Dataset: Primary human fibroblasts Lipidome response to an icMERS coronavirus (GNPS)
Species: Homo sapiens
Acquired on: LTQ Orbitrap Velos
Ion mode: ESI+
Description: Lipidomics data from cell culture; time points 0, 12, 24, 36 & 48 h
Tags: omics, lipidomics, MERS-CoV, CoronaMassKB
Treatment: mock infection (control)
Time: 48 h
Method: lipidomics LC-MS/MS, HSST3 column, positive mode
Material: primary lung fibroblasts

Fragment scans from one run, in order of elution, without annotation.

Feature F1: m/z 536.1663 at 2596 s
dominant (above 50% of base peak): 281.0513, 299.0619. major (15-50%): 149.0449, 167.0555, 344.9764, 359.0287, 415.0366. minor (4-15%): 221.0842, 223.0635, 341.0180.

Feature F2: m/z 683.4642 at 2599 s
dominant (above 50% of base peak): 429.1648, 552.7415, 665.6660. major (15-50%): 341.0680, 609.4194, 623.4355, 624.7445, 625.5099, 648.0358, 666.5927.

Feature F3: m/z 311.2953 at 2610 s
dominant (above 50% of base peak): 293.2446. minor (4-15%): 95.1067, 109.1489, 135.1565, 153.1646, 181.2253, 205.2490, 207.2419, 237.2637, 255.0889.

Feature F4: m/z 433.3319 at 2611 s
dominant (above 50% of base peak): 98.9844. major (15-50%): 149.0234, 210.9499. minor (4-15%): 208.9530. trace (below 4%): 118.1230, 212.9474.

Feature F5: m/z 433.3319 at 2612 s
dominant (above 50% of base peak): 275.1078, 289.1105. major (15-50%): 85.0931, 127.0950, 141.1099, 293.2806, 307.2400, 320.9587, 322.9540, 415.4289.

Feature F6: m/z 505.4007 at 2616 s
dominant (above 50% of base peak): 487.4135. major (15-50%): 445.3659, 497.0942. minor (4-15%): 281.1410, 283.1068, 407.3606, 417.1539, 431.4907, 447.5233, 488.4070.

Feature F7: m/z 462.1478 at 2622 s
dominant (above 50% of base peak): 184.1693. major (15-50%): 341.0172, 359.0288. minor (4-15%): 95.0854, 111.0801, 123.1174, 137.0954, 155.9557, 357.1558, 429.0929.

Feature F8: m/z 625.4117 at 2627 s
dominant (above 50% of base peak): 607.5000. major (15-50%): 515.5154, 517.4001, 533.4227. minor (4-15%): 251.1266, 341.2378, 387.2438, 411.4172, 503.4651, 569.4092.

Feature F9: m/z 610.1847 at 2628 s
dominant (above 50% of base peak): 355.0700. major (15-50%): 149.0449, 221.0842, 239.0948, 285.0097, 299.0619. minor (4-15%): 281.0512, 400.9850, 415.0365, 418.9956.

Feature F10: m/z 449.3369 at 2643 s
dominant (above 50% of base peak): 431.4445. major (15-50%): 290.2448, 291.2540, 308.2976, 309.2456, 433.1654. minor (4-15%): 141.1371, 389.4114, 391.4300, 432.3813.

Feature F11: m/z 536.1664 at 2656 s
dominant (above 50% of base peak): 149.0450, 281.0513, 299.0619. major (15-50%): 344.9766, 359.0287, 415.0367. minor (4-15%): 167.0555, 221.0842, 223.0636, 341.0178.

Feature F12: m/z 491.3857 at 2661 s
dominant (above 50% of base peak): 473.4559. major (15-50%): 431.4211, 483.1615. minor (4-15%): 271.3400, 403.3404, 417.4581, 433.4864, 445.4988, 454.7999, 474.4706.

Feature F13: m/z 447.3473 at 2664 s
dominant (above 50% of base peak): 141.1237, 289.1035, 307.2080. major (15-50%): 85.0945, 99.1173. minor (4-15%): 149.0309, 167.0695, 431.1792. trace (below 4%): 83.1074, 307.8978.

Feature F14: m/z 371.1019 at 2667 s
dominant (above 50% of base peak): 285.0096, 300.3261. major (15-50%): 282.3161, 355.0700. minor (4-15%): 149.0449, 171.1128, 266.9984, 301.3288, 325.3290, 352.3916.

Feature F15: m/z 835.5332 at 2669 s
dominant (above 50% of base peak): 748.7407, 776.7162. major (15-50%): 355.2007, 497.3252, 650.7285, 750.6659, 775.6917, 817.7058, 818.5970. minor (4-15%): 356.1583.

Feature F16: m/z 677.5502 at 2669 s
dominant (above 50% of base peak): 184.0733. major (15-50%): 185.0769. minor (4-15%): 186.0776. trace (below 4%): 124.9998.

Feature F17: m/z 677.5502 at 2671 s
dominant (above 50% of base peak): 184.1026. major (15-50%): 185.0578, 186.0576, 659.6951. trace (below 4%): 555.5105, 621.5668.

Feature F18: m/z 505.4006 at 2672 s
dominant (above 50% of base peak): 487.4831. major (15-50%): 449.4072, 497.1632. minor (4-15%): 281.0261, 283.1488, 331.3160, 347.3032, 448.8052, 469.6688, 488.4552.

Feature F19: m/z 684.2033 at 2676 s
dominant (above 50% of base peak): 149.0448, 359.0284. major (15-50%): 167.0554, 221.0839, 225.0429, 239.0945, 285.0094, 299.0616, 341.0177, 355.0697.

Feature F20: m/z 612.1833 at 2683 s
dominant (above 50% of base peak): 355.0695, 357.0671. major (15-50%): 149.0447, 221.0840, 239.0945, 285.0094, 287.0066, 299.0617, 356.0699. minor (4-15%): 301.0586.

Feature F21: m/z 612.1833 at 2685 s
dominant (above 50% of base peak): 355.1247, 357.1346. major (15-50%): 356.1267. minor (4-15%): 281.0565, 327.3336, 373.1775, 579.2508, 594.7832, 595.5264. trace (below 4%): 371.1897.

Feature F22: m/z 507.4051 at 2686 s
dominant (above 50% of base peak): 488.9476, 489.4683. major (15-50%): 109.1011, 123.1170, 151.1479, 240.9358, 243.0167, 271.0482, 387.2881, 424.9863.

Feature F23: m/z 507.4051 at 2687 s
dominant (above 50% of base peak): 489.5268. minor (4-15%): 357.3339, 385.3065, 409.4178, 419.4171, 447.2085, 448.4038, 449.3766, 451.3294, 471.7777.

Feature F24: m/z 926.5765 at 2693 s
dominant (above 50% of base peak): 776.7819, 908.8245. major (15-50%): 666.7417, 841.5883, 854.0469, 866.1254, 867.0601, 868.9086, 869.7557, 909.8179.

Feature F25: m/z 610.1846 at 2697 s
dominant (above 50% of base peak): 355.0700. major (15-50%): 149.0449, 221.0842, 239.0948, 285.0097, 299.0619. minor (4-15%): 281.0512, 400.9849, 415.0366, 418.9954.

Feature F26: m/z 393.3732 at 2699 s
dominant (above 50% of base peak): 95.0857, 109.1013, 123.1169, 137.1324, 183.1379, 393.3787. major (15-50%): 97.1013, 111.1170, 151.1482, 375.3620.

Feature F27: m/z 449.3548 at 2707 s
dominant (above 50% of base peak): 141.0970, 142.1088, 290.2461, 291.1726, 308.1958, 309.1773. major (15-50%): 85.0841, 289.2346, 307.2231, 391.4476.

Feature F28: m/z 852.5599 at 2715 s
dominant (above 50% of base peak): 765.6849. major (15-50%): 184.0843, 834.7389. minor (4-15%): 667.7672, 793.9266, 835.7352. trace (below 4%): 613.5690, 685.5991, 725.5448, 766.7888.

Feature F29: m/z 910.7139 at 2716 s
dominant (above 50% of base peak): 650.7072. major (15-50%): 575.6722, 649.7541, 651.6118, 892.8818, 910.7164. minor (4-15%): 758.5017, 825.5715, 846.6047, 852.7977.

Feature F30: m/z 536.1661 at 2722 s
dominant (above 50% of base peak): 149.0449, 281.0512, 299.0618. major (15-50%): 344.9763, 359.0285, 415.0365. minor (4-15%): 167.0554, 221.0842, 223.0635, 341.0177.

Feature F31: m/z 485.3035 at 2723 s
dominant (above 50% of base peak): 95.0862, 106.8962, 109.1012, 123.0417, 149.0614, 177.1609, 345.7195, 353.1916, 466.4978, 480.3791.

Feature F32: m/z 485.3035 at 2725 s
dominant (above 50% of base peak): 467.4923, 468.5632. major (15-50%): 425.4970, 450.6685. minor (4-15%): 355.3528, 359.3263, 369.3167, 373.3369, 397.3801, 449.5421.

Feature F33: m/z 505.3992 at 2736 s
dominant (above 50% of base peak): 487.5921. major (15-50%): 445.5451, 497.0514. minor (4-15%): 342.9592, 395.2614, 442.7874, 447.5140, 449.5284, 469.5732, 474.3777.

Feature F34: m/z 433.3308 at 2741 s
dominant (above 50% of base peak): 98.9843. major (15-50%): 208.9528, 210.9498. trace (below 4%): 109.1011, 123.1169, 149.0235, 212.9464, 320.9182, 322.9156.

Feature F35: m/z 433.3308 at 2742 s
dominant (above 50% of base peak): 275.1940, 289.1927, 320.9988, 322.9910. major (15-50%): 127.0822, 141.0736, 149.0374, 307.2397, 415.4109. minor (4-15%): 85.1169.

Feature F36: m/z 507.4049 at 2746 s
dominant (above 50% of base peak): 489.5363. major (15-50%): 448.4242. minor (4-15%): 447.4384, 449.4359, 471.5077, 472.5010, 477.4887, 499.0598. trace (below 4%): 253.1955, 451.3464.

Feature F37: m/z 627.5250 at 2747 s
dominant (above 50% of base peak): 314.3414. major (15-50%): 95.0856, 627.5231. minor (4-15%): 91.0542, 105.0698, 109.1011, 119.0857, 121.1011, 340.2925, 341.2945.

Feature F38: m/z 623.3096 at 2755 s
dominant (above 50% of base peak): 606.2982. major (15-50%): 267.2820, 322.0565. minor (4-15%): 567.3801, 604.7756. trace (below 4%): 249.2580, 313.3544, 563.6156.

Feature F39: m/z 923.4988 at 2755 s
dominant (above 50% of base peak): 298.9932, 339.2896, 343.1945. major (15-50%): 625.5188, 923.4953. minor (4-15%): 280.9726, 321.2105, 399.2210, 457.2034, 475.2127.

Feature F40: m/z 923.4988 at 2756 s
dominant (above 50% of base peak): 663.5973. major (15-50%): 298.9817, 343.2365. minor (4-15%): 457.3513, 479.3134, 567.2954, 619.3860, 681.6095, 779.5992, 905.6332.

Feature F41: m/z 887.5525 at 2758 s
dominant (above 50% of base peak): 627.6619. major (15-50%): 625.7050, 626.7142, 869.7902. minor (4-15%): 702.8885, 733.8314, 802.7914, 855.9858. trace (below 4%): 827.8433, 829.6012.

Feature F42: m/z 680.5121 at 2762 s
dominant (above 50% of base peak): 184.0732. major (15-50%): 185.0768. minor (4-15%): 186.0775. trace (below 4%): 340.3212.

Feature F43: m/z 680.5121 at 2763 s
dominant (above 50% of base peak): 184.0711. major (15-50%): 185.0725, 423.4635. minor (4-15%): 186.0694, 424.4252, 662.6907, 663.7057. trace (below 4%): 341.3521, 556.6036.

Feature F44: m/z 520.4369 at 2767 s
dominant (above 50% of base peak): 502.5665, 503.3951. minor (4-15%): 282.1455, 447.4219, 460.3590, 462.4211, 464.2848, 484.4201, 485.3697, 504.3013.

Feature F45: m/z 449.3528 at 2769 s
dominant (above 50% of base peak): 141.1729, 290.2788, 291.2164. major (15-50%): 99.1303, 142.1565, 308.3461, 309.2449, 431.4793. minor (4-15%): 85.0824, 433.0709.

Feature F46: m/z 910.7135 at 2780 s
dominant (above 50% of base peak): 651.6838. major (15-50%): 649.6809. minor (4-15%): 339.3828, 369.4240, 650.7479, 652.5661, 723.6511, 826.7726, 893.7784. trace (below 4%): 876.7296.

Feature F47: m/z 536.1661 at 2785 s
dominant (above 50% of base peak): 281.0510, 299.0616. major (15-50%): 149.0448, 167.0553, 344.9761, 359.0284, 415.0363. minor (4-15%): 221.0840, 223.0632, 341.0178.

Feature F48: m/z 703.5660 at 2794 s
dominant (above 50% of base peak): 184.0267. major (15-50%): 185.0047. minor (4-15%): 186.0680, 684.7153, 685.6638. trace (below 4%): 643.5524.

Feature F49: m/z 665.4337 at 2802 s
dominant (above 50% of base peak): 541.4770. major (15-50%): 146.9817, 540.4740, 591.3583, 647.4221. minor (4-15%): 184.0728, 497.2393, 501.4863, 535.2958, 553.3029.

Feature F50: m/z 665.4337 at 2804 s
dominant (above 50% of base peak): 647.5638. major (15-50%): 609.5252. minor (4-15%): 540.6240, 541.6326, 591.5012. trace (below 4%): 553.4668, 648.5566.

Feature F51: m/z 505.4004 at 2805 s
dominant (above 50% of base peak): 417.3712, 487.6849, 488.4812, 497.1531. major (15-50%): 431.3475, 445.4450, 469.8062, 489.5553. minor (4-15%): 332.2153, 369.8992.

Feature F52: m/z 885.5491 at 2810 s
dominant (above 50% of base peak): 625.6843. major (15-50%): 800.7173. minor (4-15%): 283.0664, 339.3574, 603.7283, 624.9130, 867.6663. trace (below 4%): 643.7837, 723.7836, 798.7915.

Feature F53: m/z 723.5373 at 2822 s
dominant (above 50% of base peak): 540.4751. major (15-50%): 664.4673. minor (4-15%): 146.9817, 184.0732. trace (below 4%): 500.4823, 518.4923, 723.5395.

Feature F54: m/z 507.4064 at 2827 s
dominant (above 50% of base peak): 489.5525. minor (4-15%): 225.0557, 253.0820, 433.3072, 447.4403, 448.5164, 449.5180, 471.4738, 477.4516, 490.5833.

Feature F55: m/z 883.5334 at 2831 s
dominant (above 50% of base peak): 282.9703, 623.6240. major (15-50%): 601.6542. minor (4-15%): 641.6372. trace (below 4%): 865.7816.

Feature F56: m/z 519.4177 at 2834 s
dominant (above 50% of base peak): 501.5451. major (15-50%): 463.4182. minor (4-15%): 407.4301, 415.2041, 445.5345, 459.4437, 473.5506, 483.5484, 502.5377, 503.3150.

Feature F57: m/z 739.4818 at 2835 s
dominant (above 50% of base peak): 680.5977. major (15-50%): 184.0764. minor (4-15%): 185.0531, 503.4751, 556.5838, 598.6334, 679.6344, 721.5830. trace (below 4%): 608.8854, 681.5798.

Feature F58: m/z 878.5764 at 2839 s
dominant (above 50% of base peak): 791.7050. major (15-50%): 728.7482, 793.7090, 819.8164, 860.7246. minor (4-15%): 287.0626, 679.6089, 691.7594, 732.6859, 861.5989.

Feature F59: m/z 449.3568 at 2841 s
dominant (above 50% of base peak): 141.1103, 290.1827, 291.1916, 431.4690. major (15-50%): 85.1108, 142.1351, 289.1616, 309.3151. minor (4-15%): 99.1019, 308.2422.

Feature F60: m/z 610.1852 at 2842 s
dominant (above 50% of base peak): 355.0701. major (15-50%): 149.0449, 221.0843, 239.0949, 285.0098, 299.0619. minor (4-15%): 281.0513, 400.9850, 415.0367, 418.9954.

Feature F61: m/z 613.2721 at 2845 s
dominant (above 50% of base peak): 596.2366. major (15-50%): 239.2492, 340.1540. minor (4-15%): 327.3391, 339.3330, 355.0932, 356.1287, 357.1261, 358.1259, 594.7402.

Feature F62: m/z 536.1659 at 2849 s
dominant (above 50% of base peak): 149.0449, 281.0512, 299.0618. major (15-50%): 167.0555, 344.9763. minor (4-15%): 221.0842, 223.0635, 225.0429, 359.0287, 415.0365.

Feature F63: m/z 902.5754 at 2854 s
dominant (above 50% of base peak): 227.2002. major (15-50%): 228.2035. minor (4-15%): 109.1010, 133.0857, 184.0731, 199.1689, 255.2313. trace (below 4%): 283.2648, 427.3000, 693.1215.

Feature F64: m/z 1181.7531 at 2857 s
dominant (above 50% of base peak): 577.4639, 700.7217, 750.7356, 846.8480, 899.3049, 900.0743, 1078.7434, 1094.9916, 1149.9415, 1164.2429.

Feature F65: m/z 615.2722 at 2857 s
dominant (above 50% of base peak): 598.3561. major (15-50%): 239.2631, 597.6738. minor (4-15%): 240.2371, 339.9773, 341.1142, 342.0788, 415.3919, 596.6288. trace (below 4%): 358.1964.

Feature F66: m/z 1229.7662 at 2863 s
dominant (above 50% of base peak): 727.6060, 749.9502, 759.6323, 777.5292, 880.7748, 895.6715, 938.9052, 1072.0386, 1108.3755, 1154.0673.

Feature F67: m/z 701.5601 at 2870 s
dominant (above 50% of base peak): 184.0387. major (15-50%): 683.6730. minor (4-15%): 641.5804, 642.5568.

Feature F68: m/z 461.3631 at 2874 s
dominant (above 50% of base peak): 141.0584, 155.0944, 289.1350, 303.1020, 307.1829, 321.2068. major (15-50%): 85.0857, 99.0687. minor (4-15%): 149.0148, 443.3532.

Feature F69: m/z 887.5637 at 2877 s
dominant (above 50% of base peak): 95.0857, 289.2525, 627.5363. major (15-50%): 135.1178, 146.9823, 184.0725, 227.1986, 298.9825, 345.2739, 828.5742.

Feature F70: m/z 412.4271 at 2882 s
dominant (above 50% of base peak): 301.1411. major (15-50%): 189.0153, 394.4027. minor (4-15%): 95.0855, 109.1006, 123.1168, 171.0047. trace (below 4%): 106.8915, 138.0972, 355.3891.

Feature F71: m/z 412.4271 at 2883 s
dominant (above 50% of base peak): 394.3739, 395.3640. major (15-50%): 301.1723, 342.3413, 352.3841, 377.3643. minor (4-15%): 167.1521, 359.4406, 376.4613, 396.2947.

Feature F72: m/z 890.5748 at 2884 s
dominant (above 50% of base peak): 624.7189, 858.8488, 872.8735. major (15-50%): 607.9752, 630.7417, 805.6578, 827.7531, 831.0132, 832.8727, 858.2129.

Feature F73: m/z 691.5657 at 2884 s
dominant (above 50% of base peak): 184.0733. major (15-50%): 185.0769. minor (4-15%): 186.0776. trace (below 4%): 124.9997.

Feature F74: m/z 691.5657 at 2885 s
dominant (above 50% of base peak): 184.0982. major (15-50%): 185.0761, 673.7025. minor (4-15%): 186.0496. trace (below 4%): 567.4877, 672.7293, 674.6586.

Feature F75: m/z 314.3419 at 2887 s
dominant (above 50% of base peak): 296.3539. minor (4-15%): 283.2760.

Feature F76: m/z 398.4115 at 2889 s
dominant (above 50% of base peak): 299.1978, 370.4343, 380.4313. major (15-50%): 381.3960. minor (4-15%): 199.2501, 324.2795, 337.2570, 362.3849, 363.4042, 371.4038.

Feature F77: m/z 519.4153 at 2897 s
dominant (above 50% of base peak): 501.4716. minor (4-15%): 253.2300, 264.0489, 281.0890, 459.3931, 461.4430, 463.4423, 473.5747, 502.2729, 503.1487.

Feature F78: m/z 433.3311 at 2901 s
dominant (above 50% of base peak): 98.9843. minor (4-15%): 208.9531, 210.9501. trace (below 4%): 149.0237.

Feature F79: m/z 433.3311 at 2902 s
dominant (above 50% of base peak): 289.2338, 320.9350, 322.9500. major (15-50%): 127.1455, 141.1044, 275.1866, 293.2661, 318.9877. minor (4-15%): 148.9925, 307.2317.

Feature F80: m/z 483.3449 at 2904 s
dominant (above 50% of base peak): 465.4356, 466.4249. major (15-50%): 329.2805, 343.2649, 423.5193, 447.3589, 464.5331, 474.9623. minor (4-15%): 422.6512, 425.3736.

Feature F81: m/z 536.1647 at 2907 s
dominant (above 50% of base peak): 149.0448, 281.0510, 299.0617. major (15-50%): 167.0554, 344.9761, 359.0284, 415.0363. minor (4-15%): 221.0840, 223.0634, 341.0173.

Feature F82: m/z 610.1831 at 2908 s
dominant (above 50% of base peak): 355.0697. major (15-50%): 149.0448, 221.0840, 239.0946, 285.0095, 299.0616. minor (4-15%): 281.0508, 400.9845, 415.0363, 418.9950.

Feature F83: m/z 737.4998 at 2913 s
dominant (above 50% of base peak): 184.0733. major (15-50%): 596.4750. minor (4-15%): 185.0769. trace (below 4%): 91.0542, 171.1385, 311.2961.

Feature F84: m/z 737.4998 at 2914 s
dominant (above 50% of base peak): 596.6215. minor (4-15%): 184.0709, 595.5941, 677.7977, 678.7500, 719.7076. trace (below 4%): 311.3730, 552.7269, 597.6360, 679.6606.

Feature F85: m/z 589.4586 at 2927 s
dominant (above 50% of base peak): 531.6650, 571.6392. major (15-50%): 251.3157, 339.3086, 529.5936. minor (4-15%): 501.5844, 515.3928, 533.4890, 553.6773, 570.7966.

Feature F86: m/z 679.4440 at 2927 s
dominant (above 50% of base peak): 262.2528. major (15-50%): 184.0732, 511.2604, 512.2635, 568.3260. minor (4-15%): 250.2526, 280.2632, 496.2683, 567.3231, 624.3899.

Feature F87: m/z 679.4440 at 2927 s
dominant (above 50% of base peak): 624.5330. major (15-50%): 623.6877. minor (4-15%): 262.2767, 500.5730, 567.4439, 568.4349, 608.5604. trace (below 4%): 502.6839, 518.6103, 552.4962.

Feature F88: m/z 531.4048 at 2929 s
dominant (above 50% of base peak): 345.2933, 513.5408. major (15-50%): 273.2411, 291.2567. minor (4-15%): 111.1144. trace (below 4%): 125.1183, 167.1731, 185.1831, 475.4888, 512.7531.

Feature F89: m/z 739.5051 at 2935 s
dominant (above 50% of base peak): 184.0733. minor (4-15%): 146.9816, 155.0103, 185.0770, 211.0363, 265.2526, 556.4396, 680.4360. trace (below 4%): 401.2433, 624.3903.

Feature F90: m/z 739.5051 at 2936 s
dominant (above 50% of base peak): 680.5747. major (15-50%): 184.1278, 598.6648, 679.6699, 721.6080. minor (4-15%): 556.5303, 603.7164, 608.8036, 681.6892, 722.4890.

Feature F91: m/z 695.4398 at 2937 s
dominant (above 50% of base peak): 184.0732, 363.1715, 419.2341. major (15-50%): 185.0767, 186.0777, 221.1534, 639.3802. minor (4-15%): 146.9818, 475.2975, 583.3173.

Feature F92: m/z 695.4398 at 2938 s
dominant (above 50% of base peak): 639.4821, 647.5456. major (15-50%): 419.2785, 475.3647. minor (4-15%): 184.0461, 363.2901, 570.5852, 583.4704, 621.4742, 677.6292.

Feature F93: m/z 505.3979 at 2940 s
dominant (above 50% of base peak): 487.4753. major (15-50%): 445.5047, 447.4198, 497.0695. minor (4-15%): 282.1812, 283.1336, 389.4198, 417.2802, 473.5254, 488.5550.

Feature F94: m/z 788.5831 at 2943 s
dominant (above 50% of base peak): 603.6486. major (15-50%): 184.1164. minor (4-15%): 601.7407, 602.8875, 647.6213, 703.6670, 729.6100, 730.6943, 770.8146, 771.7578.

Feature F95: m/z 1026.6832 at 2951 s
dominant (above 50% of base peak): 1008.9282. major (15-50%): 255.1980, 683.6854, 864.8209, 941.4531, 1009.8873. minor (4-15%): 447.3320, 521.6930, 967.2781, 994.6680.

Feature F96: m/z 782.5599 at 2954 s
dominant (above 50% of base peak): 184.0630, 723.6685. major (15-50%): 185.0565, 641.6677. minor (4-15%): 186.0536, 575.6858, 597.6266, 599.7305, 695.6863, 764.6433.

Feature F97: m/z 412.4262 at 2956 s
dominant (above 50% of base peak): 394.3828. major (15-50%): 301.2525, 395.3430. minor (4-15%): 300.3712, 338.3537, 352.4132, 353.3012, 370.3336, 377.3619, 403.8057.

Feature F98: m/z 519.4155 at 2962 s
dominant (above 50% of base peak): 501.5444. major (15-50%): 503.3470. minor (4-15%): 281.1929, 432.4908, 459.2863, 463.4365, 473.4937, 483.4997, 500.6593, 502.3874.

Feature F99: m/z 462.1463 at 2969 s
dominant (above 50% of base peak): 342.0173, 360.0289. major (15-50%): 149.0448, 359.0280, 430.0881. minor (4-15%): 95.0855, 150.0434, 167.0555, 304.0071, 341.0171.

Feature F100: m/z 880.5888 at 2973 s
dominant (above 50% of base peak): 184.0817, 286.9719, 862.8325. major (15-50%): 793.6884, 804.8063, 822.6786, 863.8579. minor (4-15%): 625.7649, 730.7015, 821.8802.

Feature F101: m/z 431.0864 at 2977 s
dominant (above 50% of base peak): 361.0260. major (15-50%): 98.9843, 149.0449, 151.0416, 343.0156, 359.0286, 360.0291. minor (4-15%): 167.0554, 326.9839, 342.0183.

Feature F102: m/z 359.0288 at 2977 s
dominant (above 50% of base peak): 106.8969, 123.1157, 125.0875, 149.1336, 151.1440, 158.1570, 189.9662, 247.1028, 249.1915, 317.3933.

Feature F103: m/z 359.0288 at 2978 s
dominant (above 50% of base peak): 341.3735. major (15-50%): 191.2095, 271.1423, 299.3682, 317.3837, 340.2440, 342.3004. minor (4-15%): 247.2123, 285.2577, 301.2810.

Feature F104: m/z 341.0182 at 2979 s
dominant (above 50% of base peak): 325.9868, 341.0179. major (15-50%): 324.9866. minor (4-15%): 91.0573. trace (below 4%): 274.3051, 309.7802, 310.9647.

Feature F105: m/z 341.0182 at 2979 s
dominant (above 50% of base peak): 326.0413, 327.0807. major (15-50%): 324.3853, 325.1702. minor (4-15%): 123.8917, 127.1631, 267.3002. trace (below 4%): 170.1498, 241.2200, 333.1596.

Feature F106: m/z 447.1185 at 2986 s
dominant (above 50% of base peak): 361.0259. major (15-50%): 149.0448, 343.0154, 359.0280, 360.0295. minor (4-15%): 149.0234, 151.0416, 341.0147, 342.0199, 431.0865.

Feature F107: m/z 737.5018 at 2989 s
dominant (above 50% of base peak): 184.0733, 554.4906. major (15-50%): 185.0775, 605.3773, 639.4410, 678.4843. minor (4-15%): 106.8944, 146.9809, 549.3102, 661.4388.

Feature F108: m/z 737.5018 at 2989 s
dominant (above 50% of base peak): 552.6367, 678.6191, 679.6022. major (15-50%): 596.6431, 639.5895, 719.7373. minor (4-15%): 184.0810, 554.6467, 677.5602, 720.6617.

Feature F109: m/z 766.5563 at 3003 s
dominant (above 50% of base peak): 625.6650. major (15-50%): 679.5594, 748.7601, 749.6742. minor (4-15%): 184.0703, 372.4231, 375.3318, 579.7616, 581.7097, 707.6157.

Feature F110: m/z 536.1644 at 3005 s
dominant (above 50% of base peak): 149.0448, 281.0510, 299.0616. major (15-50%): 167.0553, 344.9760, 359.0285, 415.0362. minor (4-15%): 221.0840, 223.0634, 239.0945.

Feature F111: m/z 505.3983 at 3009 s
dominant (above 50% of base peak): 487.5310. minor (4-15%): 279.2185, 281.3215, 282.1318, 429.1346, 447.4495, 449.4653, 488.5145, 497.1126, 501.8432.

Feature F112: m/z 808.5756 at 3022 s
dominant (above 50% of base peak): 184.0262. major (15-50%): 185.0331, 621.5592, 623.6154, 649.6925, 650.6543. minor (4-15%): 186.0545, 537.5571, 666.6327, 762.8368.

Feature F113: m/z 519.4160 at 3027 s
dominant (above 50% of base peak): 501.5918. minor (4-15%): 281.1929, 373.9402, 457.5072, 459.4066, 461.4846, 483.6811, 487.5686, 502.4295, 503.2431.

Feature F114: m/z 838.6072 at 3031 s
dominant (above 50% of base peak): 653.6626. minor (4-15%): 651.7859, 652.6737, 697.7532, 820.7577. trace (below 4%): 654.5104, 780.7933.

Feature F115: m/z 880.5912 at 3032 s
dominant (above 50% of base peak): 184.0843, 862.8051. major (15-50%): 625.6409, 801.8711, 820.7076, 821.7174, 822.7321, 848.7542, 863.6926. minor (4-15%): 749.8536.

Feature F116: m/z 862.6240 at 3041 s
dominant (above 50% of base peak): 844.7728. major (15-50%): 520.6141. minor (4-15%): 538.6898, 677.7126, 731.7838. trace (below 4%): 700.7042, 845.5642.

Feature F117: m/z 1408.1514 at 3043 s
dominant (above 50% of base peak): 703.7189, 704.7385, 887.8383. major (15-50%): 705.7307, 886.8265, 888.8130. trace (below 4%): 685.7316, 686.8062, 717.7344, 718.7408.

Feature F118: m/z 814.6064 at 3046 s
dominant (above 50% of base peak): 629.7000. major (15-50%): 627.7902. minor (4-15%): 184.0609, 283.3391, 628.7104, 673.7805, 703.7936, 716.6548, 755.6256, 796.8708.
